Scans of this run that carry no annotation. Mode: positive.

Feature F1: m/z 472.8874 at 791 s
ions = {
    200.953: 999,
    158.970: 508,
    226.950: 341,
    174.954: 207,
    352.857: 199,
    310.928: 164,
    140.065: 161,
    292.900: 161,
    270.975: 156,
    135.000: 150,
    198.940: 150,
    242.939: 150,
    358.789: 148,
    165.051: 145,
    90.974: 142,
    471.274: 140,
    216.904: 137,
    293.123: 129,
    327.944: 129,
    239.961: 124,
    106.965: 118,
    380.854: 115,
    280.911: 110,
    288.919: 110,
    132.965: 105,
    253.135: 105,
    377.231: 102,
    129.987: 99,
    374.881: 99,
    202.986: 97,
    354.115: 97,
    236.925: 91,
    202.961: 81,
    201.958: 70
}

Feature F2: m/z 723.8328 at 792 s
ions = {
    226.951: 999,
    200.951: 303,
    566.900: 303,
    378.903: 262,
    227.956: 224,
    676.881: 220,
    547.890: 217,
    430.925: 214,
    472.897: 214,
    629.819: 214,
    357.911: 200,
    106.950: 196,
    158.965: 196,
    336.930: 196,
    502.873: 193,
    366.147: 190,
    538.853: 190,
    543.840: 190,
    608.858: 186,
    448.872: 183,
    443.874: 176,
    658.809: 176,
    215.093: 172,
    451.834: 169,
    582.846: 169,
    628.851: 169,
    519.916: 165,
    336.863: 162,
    504.842: 162,
    587.309: 162,
    706.865: 162,
    362.923: 152,
    404.906: 152,
    473.900: 152,
    228.961: 148,
    385.881: 145
}

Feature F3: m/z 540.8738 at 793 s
ions = {
    200.952: 999,
    226.959: 289,
    288.924: 286,
    372.905: 282,
    158.964: 223,
    290.905: 165,
    244.934: 147,
    380.908: 144,
    342.918: 135,
    374.881: 133,
    311.199: 131,
    378.914: 129,
    304.905: 126,
    310.934: 126,
    456.839: 126,
    507.801: 126,
    282.895: 122,
    402.886: 120,
    409.162: 120,
    160.978: 117,
    455.780: 117,
    471.883: 117,
    356.861: 115,
    382.884: 115,
    285.123: 113,
    194.941: 110,
    292.901: 110,
    335.170: 110,
    404.498: 110,
    426.861: 110,
    155.846: 108,
    201.960: 108,
    202.938: 104,
    338.930: 104,
    394.909: 104,
    492.275: 104
}

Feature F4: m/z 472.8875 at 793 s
ions = {
    200.952: 999,
    220.937: 310,
    158.965: 213,
    358.287: 155,
    202.983: 132,
    305.900: 130,
    283.113: 126,
    106.954: 121,
    293.133: 117,
    292.894: 110,
    288.919: 105,
    267.818: 103,
    360.880: 103,
    236.925: 101,
    364.842: 101,
    254.149: 97,
    350.860: 97,
    353.871: 97,
    183.057: 94,
    202.955: 92,
    228.928: 92,
    470.798: 92,
    350.901: 90,
    242.921: 85,
    296.108: 85,
    431.235: 85,
    256.907: 81,
    200.062: 79,
    471.321: 79,
    270.974: 76,
    258.904: 72,
    330.910: 72,
    174.971: 67,
    226.944: 67,
    377.332: 67,
    90.976: 65
}

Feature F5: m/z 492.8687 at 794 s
ions = {
    220.934: 999,
    288.922: 830,
    158.967: 510,
    90.976: 225,
    354.884: 216,
    310.877: 196,
    292.911: 190,
    232.935: 184,
    381.176: 175,
    460.880: 169,
    221.936: 163,
    425.243: 163,
    230.940: 160,
    420.854: 160,
    140.957: 157,
    289.927: 154,
    194.930: 151,
    238.889: 151,
    267.900: 151,
    376.872: 151,
    241.230: 148,
    381.790: 148,
    448.873: 148,
    292.870: 145,
    491.277: 145,
    338.886: 142,
    422.833: 136,
    470.833: 133,
    153.884: 130,
    246.926: 130,
    273.943: 130,
    391.204: 130,
    260.894: 122,
    262.936: 122,
    286.893: 122,
    339.146: 122
}

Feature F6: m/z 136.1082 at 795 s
ions = {
    121.089: 999,
    120.080: 469,
    136.112: 311,
    106.065: 300,
    118.066: 233,
    105.069: 200,
    122.094: 180,
    134.101: 147,
    107.070: 128,
    117.058: 114,
    123.034: 89,
    107.088: 53,
    121.157: 47
}

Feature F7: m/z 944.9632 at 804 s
ions = {
    205.983: 999,
    829.588: 678,
    200.950: 629,
    762.216: 568,
    795.136: 555,
    541.290: 506,
    922.024: 481,
    790.636: 444,
    851.728: 395,
    656.731: 358,
    856.602: 333,
    942.196: 259
}

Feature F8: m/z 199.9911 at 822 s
ions = {
    138.953: 999,
    140.960: 902,
    122.949: 882,
    158.972: 849,
    176.983: 465,
    174.974: 383,
    194.992: 343,
    168.967: 250,
    120.953: 247,
    150.956: 244,
    96.942: 190,
    154.957: 185,
    116.934: 170,
    142.954: 165,
    175.978: 165,
    166.956: 162,
    134.948: 159,
    156.965: 156,
    157.960: 153,
    161.919: 145,
    140.028: 142,
    128.951: 136,
    160.968: 136,
    95.961: 133,
    141.913: 133,
    177.979: 131,
    192.917: 131,
    192.983: 131,
    117.936: 128,
    180.206: 128,
    110.974: 122,
    114.970: 111,
    130.113: 111,
    121.961: 99,
    159.987: 99,
    112.956: 94
}

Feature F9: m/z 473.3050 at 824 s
ions = {
    200.064: 999,
    369.352: 937,
    397.987: 862,
    294.897: 824,
    133.053: 700,
    383.854: 700,
    276.929: 687,
    340.861: 674,
    314.868: 662,
    312.837: 649,
    411.912: 649,
    197.030: 612,
    207.075: 599,
    223.068: 587,
    140.985: 562,
    210.928: 562,
    268.113: 562,
    202.057: 550,
    294.985: 550,
    357.289: 550,
    407.826: 550,
    157.980: 524,
    224.934: 512,
    349.191: 512,
    388.857: 512,
    372.875: 500,
    378.825: 500,
    361.292: 487,
    334.864: 462,
    216.859: 450,
    338.900: 375,
    301.139: 350,
    344.909: 325,
    168.054: 262
}

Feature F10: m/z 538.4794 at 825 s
ions = {
    498.493: 999,
    507.513: 557,
    442.487: 400,
    420.797: 239,
    519.075: 229,
    400.011: 223,
    433.477: 223,
    489.510: 203,
    451.488: 193,
    480.483: 193,
    402.403: 183,
    233.114: 180,
    472.185: 180,
    424.475: 177,
    406.858: 174,
    480.992: 170,
    391.869: 167,
    478.816: 167,
    481.852: 157,
    485.849: 157,
    516.516: 157,
    422.869: 151,
    490.867: 151,
    461.542: 144,
    499.005: 138,
    488.489: 134,
    412.845: 128,
    322.982: 124,
    407.814: 118,
    418.481: 118,
    510.527: 118,
    135.059: 115,
    195.002: 111,
    446.859: 92,
    405.996: 62,
    508.905: 62
}

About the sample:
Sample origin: Acropora yongei
Instrument: maXis
Method: C18 UPLC, positive ESI, maXis Q-TOF
Material: coral tissue extract
Extract: 70% methanol
Title: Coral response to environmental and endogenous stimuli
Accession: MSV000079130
